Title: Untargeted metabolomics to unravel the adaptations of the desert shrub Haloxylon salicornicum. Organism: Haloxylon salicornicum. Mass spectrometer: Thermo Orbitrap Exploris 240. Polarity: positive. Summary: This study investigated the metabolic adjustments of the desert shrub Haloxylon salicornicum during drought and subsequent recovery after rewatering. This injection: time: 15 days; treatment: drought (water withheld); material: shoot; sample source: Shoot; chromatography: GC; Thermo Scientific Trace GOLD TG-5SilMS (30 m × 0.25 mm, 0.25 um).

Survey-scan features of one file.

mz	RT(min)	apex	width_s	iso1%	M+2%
152.023	9.01	1.1e7	1	10	-
75.044	9.02	2.6e7	1	-	-
59.031	9.02	1.9e7	1	-	-
73.047	9.13	2.5e7	3	-	-
149.045	9.17	2.7e7	2	-	-
45.016	9.21	1.0e7	1	-	-
45.016	9.22	1.4e7	1	1	-
260.072	9.22	1.7e7	1	19	12
174.988	9.22	1.1e7	1	6	7
245.048	9.22	1.1e7	1	18	11
130.105	9.28	3.0e7	1	5	4
83.031	9.28	1.9e7	0	-	-
174.095	9.28	1.1e7	1	7	4
46.995	9.28	1.8e7	1	-	-
74.046	9.29	1.2e7	1	-	-
45.016	9.29	2.8e7	1	2	5
61.011	9.29	2.5e7	1	1	4
46.995	9.29	2.3e7	0	-	-
246.068	9.29	2.1e7	1	-	-
74.046	9.29	1.4e7	1	-	-
143.052	9.29	6.5e7	1	6	3
150.045	9.29	2.6e7	1	7	-
43.000	9.29	1.3e7	1	-	-
77.005	9.29	1.0e7	1	-	-
151.024	9.29	4.4e7	1	-	-
83.031	9.29	3.0e7	1	5	5
91.057	9.29	1.4e7	2	5	-
58.023	9.29	1.2e7	1	-	-
217.071	9.29	2.7e7	1	15	6
155.016	9.29	2.2e7	1	5	4
151.042	9.29	2.0e7	1	-	-
133.014	9.29	1.8e7	1	-	-
44.979	9.29	1.4e7	1	-	-
45.016	9.30	2.9e7	1	-	-
167.056	9.30	2.9e7	1	-	-
61.011	9.30	1.2e7	1	-	-
73.047	9.37	4.5e7	1	-	-
59.031	9.39	1.0e7	1	-	-
59.031	9.39	1.7e7	0	-	-
91.057	9.40	1.5e7	1	-	-
45.016	9.40	2.9e7	1	-	-
61.011	9.40	1.4e7	1	-	-
59.031	9.40	2.1e7	0	3	-
147.066	9.40	3.0e7	1	5	9
100.058	9.40	5.3e7	2	5	4
75.026	9.40	4.9e7	3	2	-
45.016	9.40	3.5e7	1	1	5
59.031	9.40	2.2e7	1	-	-
151.024	9.40	2.1e7	2	-	-
61.011	9.40	1.6e7	1	-	-
188.092	9.41	7.0e7	1	11	7
116.053	9.41	2.4e7	2	3	4
74.046	9.41	2.0e7	2	5	3
278.143	9.41	1.7e7	1	22	-
91.057	9.41	2.2e7	1	3	-
167.056	9.41	1.1e7	2	-	-
46.995	9.41	9.6e6	1	-	-
59.031	9.48	1.0e7	0	-	-
99.026	9.48	1.5e7	1	-	-
72.039	9.49	5.4e7	1	-	-
77.005	9.49	2.0e7	1	-	-
125.977	9.49	1.9e7	1	4	3
43.000	9.49	1.3e7	1	-	-
59.031	9.49	1.1e7	1	3	6
73.047	9.49	5.6e7	2	3	-
168.995	9.49	2.9e7	1	7	4
44.979	9.49	1.6e7	1	-	-
61.011	9.49	1.6e7	1	-	-
45.016	9.49	1.4e7	1	-	-
171.047	9.49	9.5e6	1	8	3
169.032	9.49	2.2e7	1	5	3
85.010	9.49	1.0e7	1	3	5
59.031	9.49	9.8e6	1	-	-
59.031	9.57	9.4e6	1	3	3
149.045	9.58	7.2e7	1	-	-
147.066	9.58	1.5e7	1	-	-
240.087	9.71	1.1e7	1	17	7
45.016	9.73	1.9e7	0	-	-
86.042	9.73	1.4e7	0	-	-
91.057	9.73	1.3e7	0	-	-
59.031	9.73	2.6e7	1	-	-
45.016	9.73	4.5e7	0	-	-
59.031	9.74	3.5e7	0	-	-
150.040	9.74	1.2e7	1	-	-
57.021	9.74	5.5e7	1	-	-
117.073	9.74	5.3e7	1	5	4
128.089	9.74	5.0e7	1	5	-
114.073	9.74	1.2e7	1	-	-
132.029	9.74	1.2e7	1	-	-
94.032	9.74	9.4e6	1	-	-
86.042	9.74	4.1e7	1	-	-
202.108	9.74	3.4e7	1	-	-
76.021	9.74	3.0e7	1	7	4
129.060	9.74	2.7e7	1	-	-
203.079	9.74	1.9e7	1	-	-
162.076	9.74	1.0e7	1	-	-
291.150	9.74	5.3e7	1	-	-
100.058	9.75	6.8e7	1	5	6
218.103	9.75	5.3e7	1	-	-
292.157	9.75	3.2e7	1	19	-
61.011	9.75	3.0e7	0	-	-
130.068	9.75	1.5e7	1	-	-
131.052	9.75	1.3e7	1	-	-
72.039	9.75	1.0e7	2	-	-
59.031	9.75	3.9e7	1	-	-
77.005	9.75	1.2e7	1	-	-
61.011	9.75	3.2e7	1	-	-
46.995	9.76	1.8e7	2	-	-
74.046	9.76	5.1e7	2	4	-
43.000	9.76	1.5e7	2	-	-
151.041	9.76	3.9e7	2	-	-
74.050	9.76	3.0e7	2	-	-
131.034	9.76	1.6e7	2	-	-
167.055	9.76	5.3e7	2	-	-
133.014	9.76	4.2e7	2	-	-
130.044	9.76	2.7e7	1	-	-
133.050	9.76	1.2e7	2	-	-
152.023	9.76	9.8e6	2	-	-
292.134	9.76	5.2e7	1	24	12
169.035	9.76	1.3e7	2	-	-
177.040	9.76	1.3e7	2	-	-
102.050	9.76	1.3e7	1	-	-
77.005	9.76	1.0e7	1	-	-
221.084	9.76	6.7e7	1	-	-
150.045	9.76	5.1e7	1	-	-
239.095	9.76	3.3e7	1	-	-
148.065	9.76	1.3e7	1	-	-
222.085	9.76	1.2e7	1	-	-
293.106	9.76	5.1e7	1	24	12
59.031	9.76	2.8e7	1	-	-
242.066	9.86	1.5e7	1	16	7
75.026	9.89	4.6e7	5	2	-
116.053	9.89	2.5e7	1	3	4
142.068	9.89	1.2e7	1	6	1
151.024	9.91	9.4e6	2	-	-
221.084	9.91	1.0e7	1	-	-
305.105	9.91	2.3e7	1	24	12
45.016	9.91	9.8e6	2	1	-
149.045	9.92	6.1e7	3	-	-
147.066	9.92	1.3e7	2	-	-
43.054	9.97	1.7e7	0	-	-
73.047	9.98	3.9e7	1	-	-
56.062	9.98	2.0e7	1	-	-
39.023	9.98	1.2e7	1	-	-
43.054	9.98	6.8e7	1	4	-
41.039	9.98	4.5e7	1	-	-
70.078	9.98	1.8e7	1	7	-
173.026	9.98	2.6e7	1	7	3
77.005	9.98	2.5e7	1	1	4
41.039	9.99	5.4e7	1	3	1
85.101	9.99	3.5e7	1	7	-
69.070	9.99	2.6e7	1	6	-
83.086	9.99	1.3e7	1	6	-
67.054	9.99	1.2e7	1	6	-
55.054	9.99	4.7e7	1	-	-
56.062	9.99	2.5e7	1	6	-
70.078	9.99	1.9e7	1	6	-
39.023	9.99	1.2e7	1	3	2
97.101	9.99	1.0e7	1	8	-
43.054	9.99	5.3e7	0	-	-
70.078	10.00	1.0e7	0	-	-
57.070	10.00	6.9e7	0	-	-
373.090	10.05	1.4e7	1	30	16
91.057	10.08	1.2e7	1	4	4
103.057	10.08	2.2e7	1	4	4
149.045	10.08	4.6e7	2	-	-
129.073	10.08	1.0e7	1	5	4
73.047	10.18	1.7e7	1	-	-
73.047	10.22	3.3e7	1	-	-
75.026	10.22	1.8e7	1	-	-
160.079	10.24	1.1e7	2	5	3
130.032	10.24	1.6e7	2	-	-
116.089	10.24	1.0e7	2	5	3
61.011	10.26	1.2e7	0	-	-
185.026	10.26	7.3e7	1	9	3
154.980	10.26	1.6e7	1	-	-
151.024	10.27	2.5e7	2	-	-
133.014	10.27	1.0e7	2	-	-
44.979	10.27	1.0e7	1	-	-
75.026	10.27	5.6e7	4	-	-
61.011	10.27	1.3e7	1	-	-
59.031	10.27	2.4e7	1	3	-
45.016	10.27	2.1e7	2	-	-
59.031	10.28	3.0e7	0	-	-
147.066	10.28	2.7e7	2	-	-
167.056	10.28	1.2e7	2	-	-
150.045	10.28	9.7e6	2	8	-
59.031	10.28	3.1e7	1	-	-
133.050	10.28	9.8e6	1	-	-
100.058	10.28	1.5e7	1	6	4
290.142	10.28	1.3e7	1	27	-
101.042	10.30	1.8e7	1	4	-
91.057	10.30	1.1e7	3	-	-
116.065	10.30	1.5e7	1	5	4
174.095	10.38	1.3e7	1	7	3
73.047	10.52	2.2e7	4	-	-
73.047	10.56	4.7e7	2	-	-
75.026	10.57	1.6e7	8	-	-
75.026	10.61	2.1e7	1	-	-
73.047	10.62	7.2e7	2	-	-
